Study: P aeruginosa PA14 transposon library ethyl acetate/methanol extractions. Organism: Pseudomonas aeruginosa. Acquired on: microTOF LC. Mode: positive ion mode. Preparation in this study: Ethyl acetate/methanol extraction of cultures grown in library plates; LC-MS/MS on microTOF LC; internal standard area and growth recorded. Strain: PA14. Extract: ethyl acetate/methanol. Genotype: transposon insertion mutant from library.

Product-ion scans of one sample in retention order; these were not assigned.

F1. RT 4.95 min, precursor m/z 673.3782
strong (>30%): 673.3793 315.1066 381.2598 527.3206
medium (5-30%): 382.2636 503.2365 211.1272 376.2436 357.1838 316.0906 528.3326 171.1384 169.0495 203.0284

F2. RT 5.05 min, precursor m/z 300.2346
strong (>30%): 300.2342 298.2184
medium (5-30%): 159.0689 184.0762 172.0767 185.0830
weak (<5%): 186.0903 160.0734 173.0817 168.0787 198.0903

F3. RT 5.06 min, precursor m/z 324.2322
strong (>30%): 324.2323 198.0910 172.0744
medium (5-30%): 159.0682 184.0750 199.1015 183.0592 160.0740 185.0903 173.0815 186.0932 225.1191 210.0959 182.0933

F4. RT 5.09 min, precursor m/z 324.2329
strong (>30%): 324.2309 172.0750
medium (5-30%): 198.0913 159.0674 184.0728 186.0855 199.0956 160.0766 185.0880 210.0929 183.0645
weak (<5%): 256.2116 296.1963 173.0815

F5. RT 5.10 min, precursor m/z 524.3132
strong (>30%): 211.1304 381.2614 357.1915 287.1166
medium (5-30%): 341.2329 245.1097 187.0488 245.0317 203.0330 342.2555 226.1245 315.0710 212.1334 154.1285

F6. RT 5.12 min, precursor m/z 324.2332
strong (>30%): 324.2341 172.0769
medium (5-30%): 159.0671 198.0923 184.0764 173.0832 199.0965 186.0880 183.0726 185.0872 160.0733
weak (<5%): 170.0925 177.0482 161.0740

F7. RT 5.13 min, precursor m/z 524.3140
strong (>30%): 357.1911 381.2606 211.1356 185.0843
medium (5-30%): 263.1184 245.0323 342.2557 203.0245 153.1334 263.0420 363.2430 171.1361 268.1423 391.1700

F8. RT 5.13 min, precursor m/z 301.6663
strong (>30%): 159.0680 299.2244 172.0797 175.0660 263.1143 200.0654 185.0859
medium (5-30%): 186.0553 299.3538 188.0619 278.1816 249.0899 184.0801 95.0305

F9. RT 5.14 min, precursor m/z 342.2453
strong (>30%): 342.2421 172.0780
medium (5-30%): 159.0717 184.0752 158.0547 160.0741 324.2310 144.0440 244.1252 183.0607 240.2331 163.0729 186.1003 289.1419

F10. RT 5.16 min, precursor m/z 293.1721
strong (>30%): 245.1036
medium (5-30%): 263.1198 216.1166 227.0935 201.9723 111.0442 206.1150 138.0565 159.9999 207.0557 143.0893 182.0508 259.1796 75.0464

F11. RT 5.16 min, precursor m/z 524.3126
strong (>30%): 381.2568 211.1323 357.1906
medium (5-30%): 305.1300 415.2394 221.1114 209.0906 187.0580 85.0294 373.2209 321.1082 263.0489 331.1548 242.1572

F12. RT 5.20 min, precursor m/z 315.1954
strong (>30%): 175.0681 263.1180 188.0719 245.1091 146.0584 209.0899 147.0692 227.0962 203.0972
medium (5-30%): 203.0212 189.0677 200.0654 130.0721 174.0502

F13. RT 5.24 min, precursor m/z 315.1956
strong (>30%): 245.1035 263.1146 209.0848
medium (5-30%): 147.0669 188.0708 175.0651 186.0567 312.2277 176.0708 227.0938 146.0629 203.0244 203.0962 247.1172

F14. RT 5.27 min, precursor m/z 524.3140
strong (>30%): 357.1908 211.1334 381.2630 287.1176 329.1224
medium (5-30%): 153.1267 415.2409 263.1161 158.9937 245.1150 263.0502 305.1258 203.0209 227.0942

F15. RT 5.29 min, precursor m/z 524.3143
strong (>30%): 357.1870 381.2646 245.1086 211.1304
medium (5-30%): 409.1718 263.0449 305.1282 171.1362 263.1154 245.0354 287.1205 227.0988 153.1300 116.9850

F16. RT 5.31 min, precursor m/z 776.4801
strong (>30%): 561.2983 543.2800 129.0562 85.0275 415.2422
medium (5-30%): 305.1365 287.1199 397.2265 755.4962 544.2849 355.2419 245.0288 263.0464 563.2959

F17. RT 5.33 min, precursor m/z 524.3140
strong (>30%): 381.2551 211.1292 357.1879 305.1269
medium (5-30%): 171.1355 263.1173 329.1351 314.8669 433.2460 382.2680 157.0221 397.2367 185.0118 358.1906

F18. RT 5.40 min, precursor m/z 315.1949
strong (>30%): 175.0611 305.1269 146.0551
medium (5-30%): 296.3320 227.1156 158.0627 86.0987 127.0080 162.0542 233.1079 156.0736 247.1920 106.0639 147.0660

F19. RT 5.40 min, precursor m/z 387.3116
strong (>30%): 385.2916 153.1248
medium (5-30%): 163.1530 181.1551 107.0856 325.3251 93.0649 111.0890 171.1277 95.0864 81.0674 324.3164 135.1140 199.1695

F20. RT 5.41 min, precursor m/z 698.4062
strong (>30%): 409.2964 315.1061 555.3457 211.1309 331.1451 589.3228
medium (5-30%): 171.0693 409.1687 239.0919 503.2448 219.0216 245.0321 373.1590 341.2625

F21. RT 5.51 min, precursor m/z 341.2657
strong (>30%): 341.2639
medium (5-30%): 172.0794 240.2364 198.0956 211.0303 214.0877 191.0013 159.0748 176.0740 181.1166 209.0811 283.2539 170.0869 245.1517

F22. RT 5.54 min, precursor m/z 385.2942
strong (>30%): 385.2930
medium (5-30%): 176.1077 276.1225 98.9851 266.9532 248.9385 251.0853 297.1077 345.2220 119.0832 180.1485 181.0479 95.0838
weak (<5%): 194.1145

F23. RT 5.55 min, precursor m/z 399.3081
strong (>30%): 399.3083
medium (5-30%): 135.1212 143.0891 277.9366 305.1266 136.9948 298.2514 331.2144 366.4171 352.1491 155.0320 222.0313 349.2127
weak (<5%): 262.8968

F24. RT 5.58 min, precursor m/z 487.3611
strong (>30%): 487.3597
medium (5-30%): 485.2698 95.0117 289.0004 293.1655 239.1212 205.1274 346.8938 418.2018 379.3404 147.0812 221.1064 302.1810 398.3307

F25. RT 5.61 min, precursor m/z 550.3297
strong (>30%): 407.2754 357.1946 211.1331 203.0330
medium (5-30%): 187.0574 245.0316 177.0053 302.2308 316.1353 281.1334 179.1402 307.1948 305.1238 331.1490

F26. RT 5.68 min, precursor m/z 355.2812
strong (>30%): 172.0772 136.1033 183.1034 160.0723 200.1283 352.2639 107.0705
medium (5-30%): 239.0918 273.1438 95.0801 224.0591 159.0738 186.0826 222.9061

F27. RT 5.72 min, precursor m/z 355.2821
strong (>30%): 355.2794
medium (5-30%): 172.0744 352.2621 353.2742 273.1376 106.0702 231.0877 256.1606 172.9919 107.0836 159.0657 173.0757 186.0880 187.1447

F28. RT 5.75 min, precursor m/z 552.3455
strong (>30%): 409.2930 357.1868 211.1315 385.2223
medium (5-30%): 305.1377 411.2263 340.3146 333.0731 203.0166 225.0332 311.2473 193.1301 273.1393 283.2425

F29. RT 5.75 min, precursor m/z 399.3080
strong (>30%): 399.3079
medium (5-30%): 317.7015 297.3055 283.2538 231.9509 295.1114 241.1065 263.1242 396.2472 246.9913 308.0283 341.9964 290.0200 397.2597

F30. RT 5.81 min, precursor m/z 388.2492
strong (>30%): 388.2518 276.1278 194.1195 176.1067
medium (5-30%): 212.1315 167.1079 148.1160 163.1477 195.1246 328.2307 107.0854 216.1022 177.1089 121.1006
